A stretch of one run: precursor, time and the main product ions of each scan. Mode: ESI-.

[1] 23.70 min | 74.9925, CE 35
57.992	2
59.966	1
72.992	2
74.993	100

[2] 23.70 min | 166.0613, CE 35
58.029	22
65.013	46
65.997	24
67.029	40
68.013	19
79.956	43
81.045	42
82.029	22
82.040	36
83.024	21
84.044	12
85.040	13
91.029	12
95.024	28
95.060	13
96.008	20
97.040	68
98.024	19
99.019	12
107.024	22
108.056	19
109.040	60
111.019	12
121.040	19
122.035	14
123.019	18
123.055	32
123.066	11
124.051	75
125.035	64
136.051	27
138.066	16
139.014	16
139.050	71
148.051	18
166.061	100

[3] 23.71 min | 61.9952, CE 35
60.992	1
61.987	100
61.995	56

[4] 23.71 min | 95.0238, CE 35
58.971	13
67.029	3
68.013	18
76.969	100
95.024	28

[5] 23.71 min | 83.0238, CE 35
65.013	3
65.997	1
68.000	2
83.024	100

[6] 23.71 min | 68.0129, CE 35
50.002	39
65.997	3
68.013	100

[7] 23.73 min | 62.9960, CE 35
60.992	1
62.996	100

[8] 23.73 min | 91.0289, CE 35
50.002	23
59.966	1
64.005	1
64.018	4
65.013	3
74.990	8
91.029	100

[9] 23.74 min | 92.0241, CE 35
50.002	5
51.006	1
64.006	2
64.018	2
65.013	100
65.997	2
92.024	49

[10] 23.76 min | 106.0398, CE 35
64.018	9
65.013	15
65.997	2
79.029	1
106.040	100

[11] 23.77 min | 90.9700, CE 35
50.002	41
56.020	1
64.006	3
64.018	8
65.013	5
74.990	11
90.970	100

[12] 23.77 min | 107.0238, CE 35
64.005	7
64.018	2
65.013	100
65.997	25
66.009	5
79.029	2
103.919	1
107.024	15

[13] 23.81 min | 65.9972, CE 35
65.997	86
66.009	100
66.034	1

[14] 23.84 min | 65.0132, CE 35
64.005	4
65.013	100

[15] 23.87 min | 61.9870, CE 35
60.992	1
61.987	100
61.995	58

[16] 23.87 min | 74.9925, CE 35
57.992	2
59.966	1
72.992	3
74.993	100

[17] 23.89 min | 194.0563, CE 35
65.997	55
67.029	23
68.013	46
82.029	27
82.040	42
83.024	38
91.029	28
94.029	24
94.992	33
95.024	39
96.008	49
97.039	31
98.024	34
107.024	27
109.040	53
110.024	30
111.019	28
119.024	26
121.040	35
123.055	53
124.050	29
125.035	51
130.992	37
134.035	37
135.019	25
136.050	24
137.035	50
139.050	30
149.035	35
151.050	40
152.046	42
164.046	24
167.036	31
167.045	59
176.046	35
194.057	100

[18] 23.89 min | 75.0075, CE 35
57.992	4
59.966	1
72.992	6
75.008	100

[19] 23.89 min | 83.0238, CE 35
65.013	4
65.997	1
68.000	2
83.024	100

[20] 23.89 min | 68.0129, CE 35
50.002	39
65.997	3
68.013	100

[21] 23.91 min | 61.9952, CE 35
60.992	1
61.987	100
61.995	58

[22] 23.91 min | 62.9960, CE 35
62.996	100

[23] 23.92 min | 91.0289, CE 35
50.002	21
58.087	1
59.966	1
64.005	1
64.018	6
65.013	3
74.990	5
91.029	100

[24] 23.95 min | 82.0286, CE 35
55.018	2
64.018	5
65.997	7
66.009	2
82.029	100

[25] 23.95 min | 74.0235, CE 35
57.992	86
59.013	3
59.984	9
74.024	100

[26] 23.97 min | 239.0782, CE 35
61.987	3
65.013	4
65.997	3
68.013	2
72.992	2
74.993	17
90.970	3
95.024	2
106.040	4
111.019	3
125.035	3
126.091	6
130.040	3
130.992	3
131.919	2
132.983	21
138.030	2
140.965	3
151.050	2
152.046	2
155.056	2
156.942	8
169.051	2
171.067	2
172.916	5
172.976	100
173.977	4
185.046	4
185.083	3
198.956	15
212.058	4
212.093	2
212.969	2
216.966	13
223.028	7
227.001	2

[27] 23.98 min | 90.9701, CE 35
50.002	45
52.067	1
57.981	1
59.966	1
64.006	2
64.018	9
65.013	3
68.933	1
74.990	11
85.926	1
90.970	100

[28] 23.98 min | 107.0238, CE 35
64.006	8
64.018	2
65.013	100
65.997	30
66.009	5
79.029	2
103.919	1
107.024	20

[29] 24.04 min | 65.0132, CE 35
64.005	4
65.013	100

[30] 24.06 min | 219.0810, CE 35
65.013	84
65.997	100
67.029	34
68.013	63
81.045	39
82.040	36
91.029	36
95.024	47
97.040	41
107.024	56
109.040	49
110.024	55
119.024	33
121.040	58
122.035	48
132.056	33
133.040	38
134.035	58
135.055	58
136.051	40
137.035	46
148.051	86
149.035	42
150.030	35
150.066	43
151.050	48
160.051	40
162.030	33
162.067	43
165.066	34
174.066	40
176.046	38
178.062	53
192.041	65
192.078	96
201.041	37

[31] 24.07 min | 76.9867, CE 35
59.984	100
76.987	5
76.990	9

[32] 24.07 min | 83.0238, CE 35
56.000	1
65.013	5
65.997	1
68.000	2
83.024	100

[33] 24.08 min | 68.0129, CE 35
50.002	39
65.997	4
68.013	100

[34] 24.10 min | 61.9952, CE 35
60.992	1
61.987	100
61.995	60

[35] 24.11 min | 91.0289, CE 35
50.002	25
64.006	1
64.018	5
65.013	2
69.029	1
74.990	5
82.078	1
91.029	100

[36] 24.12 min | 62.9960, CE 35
62.996	100

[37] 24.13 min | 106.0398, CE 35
64.018	11
65.013	16
65.997	3
79.029	2
106.040	100

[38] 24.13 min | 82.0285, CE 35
55.018	2
64.018	5
65.997	8
66.009	2
82.029	100

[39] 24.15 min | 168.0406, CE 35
58.029	20
65.013	28
65.997	46
67.029	19
68.013	46
72.992	13
74.024	12
82.029	30
82.040	49
83.024	62
84.008	37
85.040	44
86.024	17
94.992	17
95.024	35
96.008	20
97.040	55
98.024	68
99.019	33
107.024	18
109.040	21
110.023	12
110.035	23
111.019	76
113.034	18
123.019	32
125.035	72
126.019	38
126.030	30
126.066	15
127.014	14
138.030	23
140.046	20
141.030	100
150.030	47
168.041	86

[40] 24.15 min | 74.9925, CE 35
57.992	3
59.966	1
72.992	4
74.993	100

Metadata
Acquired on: Q Exactive
Run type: standard
Material: standard mix of compounds in water
Method: HILIC negative mode DDA
Sample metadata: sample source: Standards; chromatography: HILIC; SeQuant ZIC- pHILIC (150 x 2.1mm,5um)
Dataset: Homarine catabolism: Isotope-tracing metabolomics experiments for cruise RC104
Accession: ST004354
